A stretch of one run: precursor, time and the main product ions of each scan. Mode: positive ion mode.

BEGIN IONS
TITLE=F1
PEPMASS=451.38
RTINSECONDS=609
451.37 100
413.27 35
381.29 16
375.28 15
384.77 11
382.30 10
414.27 10
451.46 10
321.32 9
383.32 8
END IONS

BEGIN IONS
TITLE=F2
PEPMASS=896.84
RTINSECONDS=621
389.30 100
390.30 24
226.95 20
216.92 10
764.80 6
353.14 6
382.81 6
242.92 6
430.89 6
788.64 6
END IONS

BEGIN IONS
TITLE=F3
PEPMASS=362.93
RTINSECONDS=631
226.95 100
158.96 54
228.96 19
126.06 9
227.95 7
226.99 7
236.06 7
90.98 6
159.97 6
360.24 6
END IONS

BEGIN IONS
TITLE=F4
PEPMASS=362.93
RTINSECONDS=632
226.95 100
158.97 90
263.13 17
361.27 17
319.26 15
182.55 14
361.24 13
159.97 12
161.02 12
293.13 12
END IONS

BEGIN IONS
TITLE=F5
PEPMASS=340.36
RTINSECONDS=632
340.36 100
338.35 14
103.55 8
330.26 7
175.95 6
132.43 6
272.86 6
END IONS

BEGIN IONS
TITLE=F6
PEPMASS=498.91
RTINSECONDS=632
226.95 100
158.96 22
362.93 17
497.36 14
497.31 12
320.87 11
495.57 11
227.96 11
496.31 8
112.82 8
END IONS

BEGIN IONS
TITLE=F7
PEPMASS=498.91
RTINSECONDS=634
226.95 100
158.96 20
362.92 16
388.85 15
184.89 12
404.79 9
430.91 8
467.27 8
496.61 7
496.81 7
END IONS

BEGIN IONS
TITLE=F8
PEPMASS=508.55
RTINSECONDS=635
508.54 100
284.30 24
306.89 15
505.43 9
364.08 9
272.93 8
158.15 8
97.70 8
441.30 8
288.92 7
END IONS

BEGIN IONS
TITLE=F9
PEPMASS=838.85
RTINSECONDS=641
226.95 100
702.87 22
362.93 21
158.97 20
294.94 18
430.91 17
566.89 14
227.96 13
770.85 10
567.89 10
END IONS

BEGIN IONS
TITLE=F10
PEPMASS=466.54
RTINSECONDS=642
466.53 100
242.29 9
140.15 7
196.08 7
356.00 6
463.79 6
309.88 6
158.97 6
226.95 6
464.51 6
END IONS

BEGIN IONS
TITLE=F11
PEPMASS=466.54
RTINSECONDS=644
466.53 100
466.30 12
430.91 10
226.95 10
328.23 7
464.52 7
294.69 6
362.93 6
401.81 6
463.20 6
END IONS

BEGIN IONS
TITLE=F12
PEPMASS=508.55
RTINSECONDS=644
508.54 100
284.29 15
306.89 13
256.27 13
226.95 12
441.30 12
442.32 10
442.88 10
142.94 9
508.78 9
END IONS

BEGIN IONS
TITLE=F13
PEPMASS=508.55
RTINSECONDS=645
508.54 100
441.30 20
226.94 11
506.56 11
256.26 10
442.30 9
284.29 9
505.28 8
158.96 7
268.30 7
END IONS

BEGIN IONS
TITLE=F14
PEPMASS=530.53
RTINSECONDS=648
530.53 100
226.95 36
158.96 11
530.63 7
227.96 6
515.96 6
320.87 6
496.31 6
362.92 6
464.98 6
END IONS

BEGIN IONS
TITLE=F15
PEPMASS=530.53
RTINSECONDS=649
530.53 100
226.95 26
158.96 10
362.93 7
524.34 5
527.36 5
106.04 5
353.37 5
528.59 5
530.38 5
END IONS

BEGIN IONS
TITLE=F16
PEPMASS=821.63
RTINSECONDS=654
403.32 100
226.95 24
441.30 14
404.32 13
741.38 9
159.04 9
501.03 8
730.31 7
247.13 7
388.85 7
END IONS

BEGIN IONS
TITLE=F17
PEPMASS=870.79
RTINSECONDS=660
226.95 100
362.92 29
430.91 21
566.89 19
158.96 12
804.84 12
227.96 11
441.30 10
285.18 10
458.80 10
END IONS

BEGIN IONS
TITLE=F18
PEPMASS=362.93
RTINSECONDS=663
226.95 100
158.96 97
361.20 18
361.22 14
363.24 14
159.97 13
361.16 12
296.99 9
361.29 9
147.25 8
END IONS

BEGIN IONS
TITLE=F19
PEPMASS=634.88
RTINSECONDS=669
226.95 100
362.92 67
430.91 50
158.96 45
227.96 14
498.90 14
294.94 10
195.13 10
554.34 10
468.79 9
END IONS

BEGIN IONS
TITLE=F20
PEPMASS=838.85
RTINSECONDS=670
226.95 100
566.88 40
702.86 37
158.97 32
430.91 25
634.87 18
770.84 15
498.90 12
294.94 11
283.31 11
END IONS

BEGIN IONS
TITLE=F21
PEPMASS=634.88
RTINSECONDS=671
226.95 100
362.92 68
430.91 44
158.96 40
294.94 23
430.97 15
498.90 13
634.86 13
631.45 12
190.11 10
END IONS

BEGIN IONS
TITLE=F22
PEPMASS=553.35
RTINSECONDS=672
497.28 100
498.28 21
441.21 13
553.34 11
226.96 7
551.63 6
497.37 6
499.28 6
515.31 5
508.54 5
END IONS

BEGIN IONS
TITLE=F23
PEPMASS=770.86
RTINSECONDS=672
226.95 100
498.90 45
362.93 31
566.89 23
634.87 20
430.91 20
158.96 18
702.86 11
770.85 11
133.99 9
END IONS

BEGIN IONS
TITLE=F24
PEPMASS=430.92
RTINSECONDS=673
226.95 100
158.96 12
227.96 10
428.25 8
219.66 8
294.94 7
429.25 7
431.17 7
294.97 6
431.26 6
END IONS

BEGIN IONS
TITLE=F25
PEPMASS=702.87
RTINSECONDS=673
226.95 100
430.91 71
362.92 45
158.96 37
567.90 18
634.88 18
702.86 16
294.93 13
431.92 12
498.91 11
END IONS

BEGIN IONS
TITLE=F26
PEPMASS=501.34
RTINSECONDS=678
226.95 100
158.96 31
501.35 28
432.94 13
362.92 12
318.88 11
430.92 11
388.86 11
160.18 10
228.96 10
END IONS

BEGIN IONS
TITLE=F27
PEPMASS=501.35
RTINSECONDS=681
226.95 100
501.34 21
158.96 19
362.92 17
501.37 15
184.89 13
294.94 12
78.35 10
160.97 10
364.92 10
END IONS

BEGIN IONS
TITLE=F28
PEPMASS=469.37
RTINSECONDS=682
469.37 100
466.53 60
467.54 27
467.09 13
355.94 12
90.99 12
467.79 12
126.13 11
467.38 10
467.30 10
END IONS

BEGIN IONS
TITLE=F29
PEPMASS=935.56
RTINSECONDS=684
226.95 100
430.91 22
362.92 18
728.80 17
935.56 15
634.88 13
498.90 13
158.96 12
844.78 10
770.85 9
END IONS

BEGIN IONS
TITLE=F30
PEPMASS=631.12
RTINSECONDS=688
226.95 100
430.92 68
362.93 66
158.96 41
498.91 28
566.89 25
631.11 23
328.25 19
531.53 15
294.94 14
END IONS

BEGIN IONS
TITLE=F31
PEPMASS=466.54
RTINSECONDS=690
466.53 100
226.95 25
464.52 19
430.91 8
158.96 7
362.92 6
227.96 5
466.32 4
466.82 4
159.97 4
END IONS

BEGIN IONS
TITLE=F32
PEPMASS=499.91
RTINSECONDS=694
226.95 100
158.97 29
496.57 26
228.96 15
362.93 15
227.95 9
430.92 9
320.86 8
497.57 7
294.94 7
END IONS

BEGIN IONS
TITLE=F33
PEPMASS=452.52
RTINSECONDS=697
452.52 100
187.04 10
261.02 8
218.93 8
180.99 7
452.30 7
230.27 7
449.45 7
188.99 6
382.30 6
END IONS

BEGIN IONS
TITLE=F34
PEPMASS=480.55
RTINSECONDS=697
480.55 100
256.27 11
367.18 7
226.95 7
158.96 7
436.94 6
480.93 6
257.30 6
229.27 5
441.29 5
END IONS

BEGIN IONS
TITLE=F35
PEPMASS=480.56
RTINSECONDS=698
480.55 100
441.29 11
180.08 6
242.92 6
399.38 6
369.21 6
175.95 6
456.28 6
244.93 5
216.93 5
END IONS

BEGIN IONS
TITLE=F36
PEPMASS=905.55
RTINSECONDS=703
226.95 100
634.87 34
158.96 31
770.85 21
702.86 17
498.90 17
430.92 17
362.93 12
294.94 12
227.95 10
END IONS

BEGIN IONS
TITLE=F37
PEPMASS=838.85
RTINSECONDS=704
226.95 100
498.89 55
702.86 53
430.91 42
566.89 41
362.92 25
634.87 24
770.84 22
158.96 20
294.94 15
END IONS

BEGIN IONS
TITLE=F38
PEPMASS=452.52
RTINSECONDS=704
452.52 100
198.23 10
450.24 8
180.99 8
259.03 8
412.12 7
450.86 7
242.87 7
184.88 6
352.80 6
END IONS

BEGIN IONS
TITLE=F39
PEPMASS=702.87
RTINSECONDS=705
430.91 100
226.95 98
498.90 47
158.96 46
362.92 38
566.89 25
294.94 17
431.92 17
634.88 12
262.17 12
END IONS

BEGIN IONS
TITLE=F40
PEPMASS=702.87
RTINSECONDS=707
226.95 100
430.91 92
158.96 54
362.93 45
566.89 28
498.90 19
294.94 11
363.93 11
136.45 10
221.26 9
END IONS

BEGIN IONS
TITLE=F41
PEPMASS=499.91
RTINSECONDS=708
226.95 100
496.57 52
158.96 30
497.57 22
362.92 18
159.97 12
294.94 11
430.91 10
228.95 8
388.86 8
END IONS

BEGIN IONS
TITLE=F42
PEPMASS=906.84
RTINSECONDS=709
226.95 100
362.92 48
430.91 29
770.85 27
702.86 24
903.55 21
227.96 20
634.88 20
498.90 18
566.89 17
END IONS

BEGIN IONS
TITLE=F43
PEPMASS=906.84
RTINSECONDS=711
226.95 100
362.92 43
770.85 30
566.89 25
634.87 24
838.83 23
430.91 21
702.86 18
498.90 16
158.97 11
END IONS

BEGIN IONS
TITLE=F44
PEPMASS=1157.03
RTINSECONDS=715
494.57 100
495.57 39
226.95 26
1157.01 15
430.92 15
496.58 12
498.90 12
948.82 8
158.96 7
1072.75 7
END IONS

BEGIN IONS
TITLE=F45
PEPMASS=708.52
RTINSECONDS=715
495.27 100
708.51 77
663.46 63
551.33 55
664.46 54
439.20 34
496.27 33
552.33 33
607.39 27
608.40 17
END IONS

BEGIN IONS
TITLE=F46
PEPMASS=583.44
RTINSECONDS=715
583.43 100
226.95 22
315.23 15
106.95 13
378.94 11
120.99 10
447.91 10
581.36 10
218.10 9
364.95 9
END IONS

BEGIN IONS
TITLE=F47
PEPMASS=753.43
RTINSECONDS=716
685.44 100
686.44 40
226.95 23
753.42 21
687.43 9
135.01 7
601.70 7
507.01 6
702.86 6
446.87 6
END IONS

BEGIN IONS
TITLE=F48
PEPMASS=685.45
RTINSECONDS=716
685.44 100
END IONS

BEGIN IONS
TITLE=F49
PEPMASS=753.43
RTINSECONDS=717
685.44 100
686.44 43
226.95 14
753.42 11
430.92 8
688.46 6
362.93 5
687.44 5
277.08 4
104.41 4
END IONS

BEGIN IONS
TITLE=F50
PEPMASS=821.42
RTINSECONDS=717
685.44 100
686.44 40
158.96 11
226.96 11
430.92 8
790.74 7
163.13 7
162.11 7
719.28 6
156.15 6
END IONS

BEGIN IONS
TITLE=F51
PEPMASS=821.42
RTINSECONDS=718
685.43 100
686.44 70
687.44 24
226.95 14
158.96 13
162.11 13
161.11 12
298.92 11
771.57 11
634.87 10
END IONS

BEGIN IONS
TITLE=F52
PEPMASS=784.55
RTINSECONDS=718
122.10 100
685.43 62
124.09 46
226.95 33
123.09 28
686.44 26
362.93 22
118.12 21
107.07 18
158.97 17
END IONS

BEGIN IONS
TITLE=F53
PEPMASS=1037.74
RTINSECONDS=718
375.29 100
685.44 57
686.44 39
226.95 27
376.29 25
430.92 24
362.93 19
906.84 12
686.29 12
770.85 12
END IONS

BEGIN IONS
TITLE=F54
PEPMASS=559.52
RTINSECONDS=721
559.52 100
559.39 14
559.61 11
226.95 10
559.43 7
158.97 7
420.90 7
284.84 6
353.91 6
352.90 6
END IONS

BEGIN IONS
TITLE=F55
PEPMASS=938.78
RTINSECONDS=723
226.95 100
430.92 28
702.87 28
634.88 23
362.93 21
278.14 19
277.18 17
770.86 16
498.90 15
566.89 15
END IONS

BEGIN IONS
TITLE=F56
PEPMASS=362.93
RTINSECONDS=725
226.95 100
158.96 81
363.25 12
142.40 9
363.19 7
71.04 6
294.95 5
99.68 5
362.69 5
158.93 5
END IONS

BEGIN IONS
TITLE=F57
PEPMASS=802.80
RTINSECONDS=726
226.95 100
362.93 38
146.12 38
430.92 33
634.88 33
158.96 23
498.90 23
566.89 21
770.85 15
432.91 14
END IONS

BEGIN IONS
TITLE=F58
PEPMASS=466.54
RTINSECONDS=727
466.53 100
226.95 12
466.59 6
227.95 4
159.96 4
362.96 4
464.52 4
345.68 3
449.47 3
158.96 3
END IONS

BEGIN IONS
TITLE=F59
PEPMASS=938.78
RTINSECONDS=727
226.95 100
430.91 31
362.93 25
277.18 14
634.89 13
294.94 11
279.15 10
442.84 9
390.95 9
685.43 9
END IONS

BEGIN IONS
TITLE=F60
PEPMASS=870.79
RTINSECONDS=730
226.95 100
430.91 30
362.93 22
579.44 18
566.90 16
567.89 15
158.96 13
498.90 12
867.59 12
431.92 11
END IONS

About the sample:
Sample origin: Cyanobacteria
Mass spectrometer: maXis
Preparation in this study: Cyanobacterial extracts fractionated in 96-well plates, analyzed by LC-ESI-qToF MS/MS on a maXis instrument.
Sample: method: LC-ESI-qToF MS/MS, maXis
Study: Cyanobacteria
